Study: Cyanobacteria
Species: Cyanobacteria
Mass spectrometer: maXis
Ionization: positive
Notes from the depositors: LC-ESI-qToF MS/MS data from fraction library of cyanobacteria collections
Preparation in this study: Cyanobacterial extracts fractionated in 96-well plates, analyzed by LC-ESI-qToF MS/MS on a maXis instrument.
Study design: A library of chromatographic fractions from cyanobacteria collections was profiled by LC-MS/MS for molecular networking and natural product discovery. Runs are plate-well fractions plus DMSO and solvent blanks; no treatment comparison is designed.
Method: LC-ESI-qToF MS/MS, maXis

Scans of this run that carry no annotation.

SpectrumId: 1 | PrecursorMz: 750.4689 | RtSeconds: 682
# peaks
90.978=0.064
119.110=0.085
158.963=0.067
226.951=0.224
242.937=0.058
360.953=0.070
362.925=0.061
430.920=0.069
447.920=0.061
493.130=0.084
494.567=0.198
495.569=0.061
519.345=0.066
566.892=0.067
580.043=0.067
616.827=0.061
630.806=0.067
653.314=0.058
669.982=0.073
678.498=0.070
681.547=0.061
684.423=0.058
694.335=0.087
709.134=0.058
709.384=1.000
710.384=0.296
711.380=0.570
712.381=0.175
713.368=0.087
732.042=0.062
746.421=0.061
746.851=0.270
746.997=0.070
747.553=0.079
747.628=0.076
747.848=0.232

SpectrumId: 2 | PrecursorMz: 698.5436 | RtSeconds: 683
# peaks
158.964=0.276
214.149=0.125
226.950=1.000
303.234=0.145
312.300=0.113
334.936=0.122
362.930=0.223
420.880=0.107
430.913=0.588
431.908=0.157
466.825=0.110
493.135=0.172
494.550=0.131
498.903=0.252
562.530=0.151
563.529=0.134
566.888=0.350
589.764=0.107
634.885=0.160
635.880=0.187
661.020=0.128
667.996=0.154
669.488=0.104
669.988=0.113
687.504=0.104
694.560=0.136
694.942=0.172
695.562=0.160
695.687=0.139
696.018=0.077
696.438=0.125
696.500=0.134
696.536=0.145
696.679=0.211

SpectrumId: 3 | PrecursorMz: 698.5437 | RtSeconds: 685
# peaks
158.961=0.211
175.134=0.099
216.924=0.102
218.942=0.107
221.230=0.112
226.950=1.000
294.945=0.142
311.294=0.114
312.306=0.104
326.300=0.099
362.925=0.402
363.930=0.099
430.913=0.529
431.105=0.092
434.371=0.089
494.581=0.112
498.902=0.142
501.726=0.089
505.311=0.094
530.862=0.107
562.527=0.125
563.519=0.102
566.892=0.417
633.443=0.102
634.876=0.094
635.894=0.094
664.441=0.089
667.563=0.109
692.858=0.150
694.469=0.099
695.433=0.089
695.487=0.071
696.489=0.069
696.988=0.102

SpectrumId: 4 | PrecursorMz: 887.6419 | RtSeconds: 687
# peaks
159.978=0.182
208.069=0.182
226.949=1.000
242.927=0.182
279.980=0.190
302.205=0.206
362.921=0.267
404.765=0.247
421.932=0.239
430.912=0.344
447.902=0.190
459.218=0.344
479.200=0.170
483.439=0.178
494.565=0.356
495.569=0.316
498.917=0.223
515.229=0.320
516.260=0.283
519.235=0.219
532.242=0.182
533.255=0.360
534.247=0.231
547.268=0.178
575.273=0.182
592.238=0.186
606.516=0.182
634.872=0.170
764.752=0.182
793.549=0.178
802.571=0.170
827.556=0.316
828.554=0.563
829.544=0.174
884.546=0.263
885.546=0.984

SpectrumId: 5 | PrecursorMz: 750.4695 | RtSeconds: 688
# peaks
192.113=0.027
224.157=0.033
226.947=0.026
242.927=0.021
387.217=0.023
430.918=0.029
479.322=0.020
494.564=0.044
551.383=0.020
653.314=0.045
654.306=0.037
655.333=0.020
686.354=0.021
693.354=0.053
694.349=0.055
695.338=0.026
696.347=0.037
701.252=0.025
709.190=0.026
709.378=1.000
709.513=0.035
710.384=0.525
711.379=0.532
712.378=0.308
713.387=0.025
746.840=0.055
747.843=0.048
747.942=0.021
748.865=0.038

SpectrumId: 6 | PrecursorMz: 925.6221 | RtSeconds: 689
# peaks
226.950=0.229
294.928=0.116
352.894=0.111
362.918=0.195
481.188=0.227
485.227=0.124
487.215=0.105
494.572=0.098
527.197=0.153
528.198=0.189
537.223=0.118
538.228=0.119
539.237=0.259
541.216=0.098
542.220=0.301
551.236=0.129
552.245=0.266
553.257=0.156
555.228=0.242
556.236=0.155
584.268=0.134
585.194=0.108
597.245=0.504
598.246=0.332
599.226=0.124
615.245=0.119
627.252=1.000
628.256=0.263
629.267=0.119
650.843=0.105
683.277=0.105
684.276=0.129
907.525=0.746
908.257=0.100
908.533=0.357
910.525=0.122

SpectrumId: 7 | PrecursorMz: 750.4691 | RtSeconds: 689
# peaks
693.342=0.045
694.345=0.030
695.345=0.028
709.376=1.000
710.380=0.375
711.377=0.370
712.377=0.191
713.393=0.045
746.837=0.024
747.841=0.032

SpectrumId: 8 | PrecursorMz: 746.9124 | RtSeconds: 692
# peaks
226.951=0.031
653.327=0.024
693.345=0.026
694.358=0.050
709.382=1.000
710.384=0.355
711.380=0.167

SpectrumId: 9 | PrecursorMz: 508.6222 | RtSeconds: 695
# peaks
165.110=0.524
226.951=0.451
244.002=0.500
250.252=0.378
251.258=0.536
256.290=0.573
270.318=0.536
276.162=0.647
285.196=0.488
303.179=0.597
329.814=0.609
331.214=0.488
371.165=1.000
371.210=0.500
391.172=0.586
393.181=0.439
414.791=0.500
430.907=0.439
439.151=0.536
441.153=0.427
442.291=0.439
453.293=0.549
472.280=0.524
474.458=0.390
476.523=0.524
489.805=0.414
493.485=0.597
494.320=0.488
499.799=0.573
505.107=0.464
505.332=0.366
505.527=0.439
505.813=0.427
506.570=0.609

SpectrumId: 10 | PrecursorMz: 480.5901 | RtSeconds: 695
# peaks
146.121=0.500
158.967=0.554
212.243=0.554
256.258=0.500
301.166=0.662
341.979=0.662
342.995=0.568
343.121=0.541
345.195=0.514
404.386=0.473
420.696=0.487
446.792=0.554
450.248=0.487
478.531=1.000

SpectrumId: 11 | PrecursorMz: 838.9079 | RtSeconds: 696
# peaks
121.099=0.047
158.964=0.130
174.080=0.047
226.913=0.046
226.950=1.000
227.958=0.083
236.125=0.050
279.199=0.055
291.189=0.074
294.936=0.078
298.991=0.046
362.924=0.146
404.217=0.045
423.275=0.072
425.066=0.068
430.918=0.351
439.161=0.047
498.897=0.124
501.909=0.047
523.598=0.053
566.889=0.344
567.896=0.050
568.891=0.083
617.158=0.046
634.872=0.169
635.882=0.057
636.893=0.083
664.441=0.047
702.862=0.396
704.861=0.069
705.856=0.045
770.858=0.054
801.530=0.045
805.557=0.068
835.036=0.045
835.542=0.070

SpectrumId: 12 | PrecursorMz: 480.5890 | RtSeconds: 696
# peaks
150.101=0.603
226.953=0.621
228.263=0.776
256.263=0.741
262.868=0.621
335.245=0.690
382.406=0.897
385.247=0.655
415.257=0.638
456.513=1.000
456.875=0.603
478.265=0.845
478.535=0.500
478.748=0.655

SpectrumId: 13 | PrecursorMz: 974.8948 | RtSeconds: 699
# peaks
72.053=0.088
158.961=0.086
226.951=1.000
284.910=0.081
294.893=0.079
294.939=0.102
322.126=0.072
362.926=0.394
363.936=0.103
367.103=0.072
430.911=0.191
431.917=0.102
432.921=0.077
433.049=0.072
435.180=0.093
436.954=0.114
498.901=0.154
499.902=0.072
542.886=0.095
566.893=0.201
571.810=0.075
583.911=0.091
606.517=0.075
631.491=0.079
634.875=0.081
670.296=0.100
702.862=0.375
707.375=0.079
770.854=0.222
838.837=0.249
843.486=0.105
873.345=0.091
885.530=0.075
906.840=0.091
906.932=0.086
909.544=0.074

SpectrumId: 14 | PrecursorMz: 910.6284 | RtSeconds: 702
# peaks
226.951=1.000
227.954=0.168
243.173=0.137
245.204=0.147
362.925=0.431
379.924=0.134
383.224=0.124
416.151=0.129
430.915=0.232
493.246=0.268
507.234=0.139
514.226=0.137
521.262=0.137
522.251=0.352
523.256=0.150
540.248=0.145
546.500=0.132
566.891=0.221
576.272=0.155
577.277=0.232
600.351=0.137
607.286=0.245
608.884=0.187
634.875=0.205
666.450=0.126
702.864=0.287
770.858=0.266
771.869=0.189
866.921=0.126
889.572=0.155
890.553=0.174
906.577=0.592
906.827=0.176
907.570=0.429
908.518=0.132
910.640=0.234

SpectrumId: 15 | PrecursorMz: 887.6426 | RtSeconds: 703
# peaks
226.949=0.131
252.892=0.051
294.942=0.071
362.928=0.059
430.910=0.059
459.220=0.071
460.223=0.062
494.559=0.050
515.251=0.173
516.251=0.059
517.267=0.096
531.240=0.062
533.256=0.171
534.267=0.061
547.280=0.068
573.092=0.050
575.266=0.288
576.265=0.074
577.265=0.063
592.253=0.057
593.277=0.186
594.281=0.080
793.637=0.050
811.557=0.075
825.533=0.129
827.547=0.409
828.554=0.112
829.563=0.133
855.539=0.066
868.281=0.052
870.550=0.054
883.645=0.051
884.558=0.082
885.071=0.054
885.556=1.000
885.797=0.076

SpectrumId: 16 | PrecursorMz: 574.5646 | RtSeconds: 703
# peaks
185.138=0.841
256.259=0.507
259.021=0.594
284.300=0.536
297.305=0.507
322.323=0.522
352.834=0.478
368.996=0.594
371.110=0.522
371.159=0.551
373.321=0.638
407.469=0.536
437.189=0.623
439.163=0.855
505.886=1.000
507.136=0.696
508.884=0.753
515.242=0.522
531.535=0.507
550.732=0.826
553.860=0.623
566.888=0.522
570.865=0.638
572.593=0.565

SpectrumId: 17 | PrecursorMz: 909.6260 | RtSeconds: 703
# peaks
226.952=0.482
227.951=0.082
362.925=0.124
430.915=0.103
459.210=0.080
460.220=0.082
461.226=0.128
462.235=0.083
475.245=0.080
493.257=0.114
498.898=0.063
506.235=0.100
516.251=0.091
517.253=0.091
520.247=0.158
521.253=0.178
522.252=0.113
523.261=0.080
549.282=0.110
575.261=0.105
576.272=0.140
577.272=0.165
607.289=0.107
608.293=0.089
634.877=0.118
662.303=0.150
663.316=0.132
664.318=0.115
770.851=0.109
838.841=0.074
888.568=0.118
889.555=0.071
904.576=0.091
905.573=1.000
906.573=0.433
907.567=0.077

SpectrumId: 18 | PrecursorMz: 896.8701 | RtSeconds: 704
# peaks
144.005=0.137
158.960=0.157
160.104=0.139
216.916=0.113
226.953=0.204
265.958=0.111
294.942=0.167
320.957=0.108
362.927=0.131
414.196=0.147
427.219=0.111
430.907=0.139
437.209=0.142
459.220=0.178
515.245=0.155
519.237=0.144
520.248=0.611
531.242=0.106
548.260=0.106
549.293=0.131
575.266=0.752
593.269=0.312
606.285=0.979
608.873=0.106
622.460=0.111
623.275=0.106
661.304=1.000
662.303=0.113
727.534=0.116
825.550=0.108
870.555=0.116
885.539=0.167
886.587=0.155
893.782=0.165
893.824=0.144
896.877=0.155

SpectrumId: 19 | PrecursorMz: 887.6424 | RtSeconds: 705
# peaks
158.964=0.072
226.952=0.250
362.924=0.076
430.915=0.067
459.223=0.066
473.241=0.085
487.250=0.058
494.566=0.067
515.247=0.231
516.242=0.101
517.255=0.066
519.250=0.057
533.253=0.110
547.266=0.093
575.266=0.217
576.263=0.127
592.264=0.079
593.275=0.196
594.273=0.066
595.274=0.052
634.884=0.079
651.878=0.051
809.521=0.053
811.536=0.061
816.170=0.065
825.523=0.107
827.549=0.406
828.549=0.243
829.548=0.094
855.537=0.066
857.550=0.083
869.571=0.057
870.579=0.058
884.565=0.052
885.553=1.000
885.716=0.052

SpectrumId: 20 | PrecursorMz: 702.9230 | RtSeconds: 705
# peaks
90.974=0.062
105.069=0.072
147.116=0.183
158.964=0.445
159.962=0.073
185.002=0.063
226.951=1.000
227.957=0.065
244.179=0.063
276.165=0.065
278.166=0.066
289.099=0.123
290.098=0.085
335.180=0.090
344.257=0.070
345.103=0.078
345.163=0.174
347.190=0.066
362.927=0.304
364.918=0.112
418.202=0.077
421.202=0.063
430.917=0.671
431.907=0.076
432.915=0.081
489.417=0.065
498.905=0.187
566.889=0.314
567.887=0.063
634.886=0.092
698.492=0.065
698.994=0.139
699.490=0.083
699.546=0.092
700.002=0.078
701.393=0.136

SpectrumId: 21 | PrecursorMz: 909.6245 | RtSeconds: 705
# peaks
158.962=0.126
226.951=0.551
362.926=0.214
430.916=0.107
460.228=0.154
462.227=0.071
475.253=0.070
488.255=0.117
506.249=0.099
516.244=0.076
517.248=0.083
520.242=0.110
521.250=0.240
522.251=0.160
523.247=0.083
549.278=0.096
566.885=0.120
576.267=0.209
577.262=0.243
578.278=0.077
594.272=0.091
607.286=0.242
608.295=0.130
634.879=0.138
635.868=0.073
661.299=0.085
662.303=0.269
663.305=0.220
664.309=0.097
702.865=0.093
770.853=0.105
838.837=0.106
904.570=0.140
905.568=1.000
906.576=0.344
907.564=0.120

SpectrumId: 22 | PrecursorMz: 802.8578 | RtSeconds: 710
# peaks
110.911=0.093
156.167=0.071
158.961=0.225
159.965=0.079
226.949=1.000
279.088=0.079
283.972=0.091
293.118=0.081
325.052=0.079
329.108=0.081
352.839=0.081
362.923=0.278
392.914=0.077
416.302=0.101
430.923=0.221
446.882=0.079
488.891=0.105
495.552=0.073
498.904=0.146
514.746=0.083
521.885=0.089
524.616=0.114
529.343=0.087
531.419=0.085
534.791=0.075
541.947=0.093
566.884=0.177
612.483=0.089
634.869=0.105
686.842=0.083
710.381=0.075
770.920=0.095
799.485=0.081
799.674=0.075
799.758=0.081
800.476=0.075

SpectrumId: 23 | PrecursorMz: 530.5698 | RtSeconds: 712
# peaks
90.976=0.204
158.963=0.741
226.950=1.000
294.935=0.185
306.305=0.144
325.133=0.159
326.897=0.237
327.901=0.130
351.956=0.178
357.169=0.230
362.937=0.189
366.253=0.141
379.916=0.144
430.914=0.266
434.433=0.137
469.171=0.156
472.098=0.144
472.314=0.222
488.489=0.148
521.374=0.130
527.800=0.200
528.321=0.130
528.421=0.115
528.458=0.163
528.547=0.248

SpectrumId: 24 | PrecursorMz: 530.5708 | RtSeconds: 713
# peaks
158.965=0.157
220.990=0.104
226.953=1.000
254.293=0.120
286.211=0.118
316.307=0.140
340.127=0.101
352.714=0.120
398.366=0.129
429.224=0.154
430.913=0.207
465.213=0.252
465.781=0.104
467.264=0.115
488.484=0.120
493.780=0.112
498.900=0.101
512.692=0.118
521.379=0.160
528.513=0.154
528.542=0.084

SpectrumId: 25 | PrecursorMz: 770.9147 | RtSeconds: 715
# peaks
130.987=0.048
156.987=0.050
158.963=0.289
216.918=0.063
226.951=1.000
227.955=0.055
228.961=0.053
229.959=0.050
261.148=0.058
266.126=0.059
294.943=0.063
304.257=0.065
362.928=0.191
364.986=0.050
401.948=0.049
430.915=0.485
439.837=0.053
473.076=0.046
484.337=0.054
495.579=0.069
498.902=0.392
499.914=0.151
500.906=0.057
566.885=0.155
568.888=0.049
573.848=0.065
605.185=0.062
634.890=0.152
635.885=0.095
636.858=0.053
655.552=0.052
699.986=0.049
703.446=0.054
703.486=0.053
731.337=0.057
768.820=0.053

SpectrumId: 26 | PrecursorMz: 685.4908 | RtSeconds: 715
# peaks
148.936=0.280
158.963=0.293
226.947=0.353
243.946=0.260
265.967=0.240
270.985=0.247
290.312=0.253
352.893=0.313
355.065=0.267
368.969=0.340
379.919=0.293
388.860=0.287
430.913=0.347
465.210=0.233
482.286=0.260
522.583=0.233
566.889=0.187
677.170=0.307
683.446=0.960
683.490=1.000

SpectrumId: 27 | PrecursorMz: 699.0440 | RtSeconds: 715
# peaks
119.080=0.070
125.041=0.072
158.966=0.237
167.059=0.064
170.832=0.067
222.033=0.083
223.021=0.064
226.951=1.000
227.967=0.103
280.964=0.062
289.106=0.101
294.939=0.101
345.169=0.082
362.928=0.183
392.345=0.067
402.950=0.087
430.913=0.625
485.139=0.067
489.153=0.070
498.902=0.348
498.945=0.070
500.898=0.074
505.558=0.066
530.523=0.064
530.857=0.079
566.889=0.244
570.921=0.070
590.517=0.064
611.408=0.067
614.881=0.067
620.534=0.062
632.977=0.064
634.876=0.112
669.482=0.082
670.976=0.070
696.521=0.106

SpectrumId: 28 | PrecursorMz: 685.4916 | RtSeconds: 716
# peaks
145.033=0.213
158.967=0.494
200.950=0.238
226.953=0.220
242.915=0.287
243.942=0.262
347.027=0.262
369.256=0.244
409.136=0.220
430.916=0.427
458.828=0.329
494.567=0.232
500.906=0.226
522.632=0.342
534.572=0.226
545.364=0.244
566.398=0.220
566.545=0.250
643.391=0.250
662.052=0.281
667.002=0.238
672.744=0.220
683.478=1.000
683.554=0.189
683.711=0.183
683.901=0.226

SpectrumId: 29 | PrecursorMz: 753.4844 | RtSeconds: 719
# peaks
94.071=0.081
200.953=0.084
207.058=0.071
225.232=0.068
226.953=0.140
315.052=0.093
320.856=0.066
323.034=0.093
329.962=0.073
331.167=0.093
336.062=0.078
361.237=0.071
368.305=0.069
441.337=0.078
445.422=0.076
488.819=0.078
509.579=0.068
580.925=0.068
597.504=0.073
619.980=0.068
682.374=0.076
685.435=1.000
685.616=0.068
686.439=0.574
687.449=0.093
693.329=0.096
693.653=0.069
695.340=0.068
709.380=0.564
710.381=0.473
711.378=0.564
712.381=0.275
713.387=0.084
714.383=0.076
750.403=0.110
750.514=0.079

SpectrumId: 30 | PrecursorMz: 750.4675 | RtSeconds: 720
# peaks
186.013=0.052
195.062=0.060
202.955=0.058
226.948=0.066
226.982=0.055
282.889=0.053
329.240=0.052
362.923=0.102
419.754=0.067
430.887=0.067
430.920=0.055
447.895=0.058
466.297=0.063
494.551=0.063
496.273=0.056
498.941=0.080
529.342=0.058
542.933=0.056
577.325=0.070
614.389=0.066
628.720=0.061
684.793=0.055
685.438=1.000
686.441=0.379
707.536=0.055
709.379=0.806
709.500=0.056
710.382=0.332
711.314=0.060
711.382=0.438
712.388=0.141
725.157=0.065
726.460=0.053
746.864=0.097
747.542=0.060
747.845=0.138
